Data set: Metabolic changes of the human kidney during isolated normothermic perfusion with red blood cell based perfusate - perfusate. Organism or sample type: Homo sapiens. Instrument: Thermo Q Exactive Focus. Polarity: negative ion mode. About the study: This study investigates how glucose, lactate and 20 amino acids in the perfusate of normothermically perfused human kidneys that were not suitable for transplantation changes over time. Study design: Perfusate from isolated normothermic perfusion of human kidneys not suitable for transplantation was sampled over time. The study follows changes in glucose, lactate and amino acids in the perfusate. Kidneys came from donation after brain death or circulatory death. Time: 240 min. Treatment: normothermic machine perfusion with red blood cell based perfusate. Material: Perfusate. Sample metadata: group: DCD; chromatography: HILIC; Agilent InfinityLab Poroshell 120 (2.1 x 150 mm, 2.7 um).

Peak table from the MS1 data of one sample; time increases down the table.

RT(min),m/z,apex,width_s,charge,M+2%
1.46,181.035,6.2e4,5,-,-
1.46,328.236,6.1e4,6,-,-
1.46,325.311,5.9e4,2,-,-
1.46,232.059,4.5e4,5,-,-
1.46,342.271,3.6e4,2,-,-
1.46,121.944,3.6e4,12,-,-
1.46,344.244,3.3e4,4,-,-
1.46,204.981,3.1e4,13,-,-
1.46,381.173,2.9e4,1,-,-
1.47,309.279,2.7e5,6,1,-
1.47,305.248,2.7e5,6,1,-
1.47,267.232,1.8e5,3,1,-
1.47,377.236,1.7e5,3,-,-
1.47,297.279,1.4e5,4,1,-
1.47,286.202,1.2e5,4,-,-
1.47,246.075,9.9e4,2,-,-
1.47,212.002,9.0e4,4,-,-
1.47,137.072,6.9e4,72,-,-
1.47,164.091,6.8e4,45,-,-
1.47,363.251,5.9e4,4,-,-
1.47,397.368,5.9e4,4,-,-
1.47,567.535,4.0e4,2,-,-
1.47,367.246,3.7e4,2,-,-
1.47,163.840,3.0e4,10,-,-
1.47,111.000,3.0e4,24,-,-
1.47,140.009,2.9e4,70,-,-
1.48,367.358,1.7e5,4,-,-
1.48,329.269,1.6e5,4,1,-
1.48,307.264,1.5e5,5,-,-
1.48,365.267,9.8e4,5,-,-
1.48,381.373,9.8e4,6,-,-
1.48,539.504,9.8e4,2,-,-
1.48,343.266,8.6e4,4,-,-
1.48,357.937,8.2e4,4,-,-
1.48,411.384,7.4e4,4,-,-
1.48,207.139,7.0e4,18,-,-
1.48,375.220,6.5e4,2,-,-
1.48,537.488,6.1e4,1,-,-
1.48,218.876,5.7e4,33,-,-
1.48,383.189,5.1e4,3,-,-
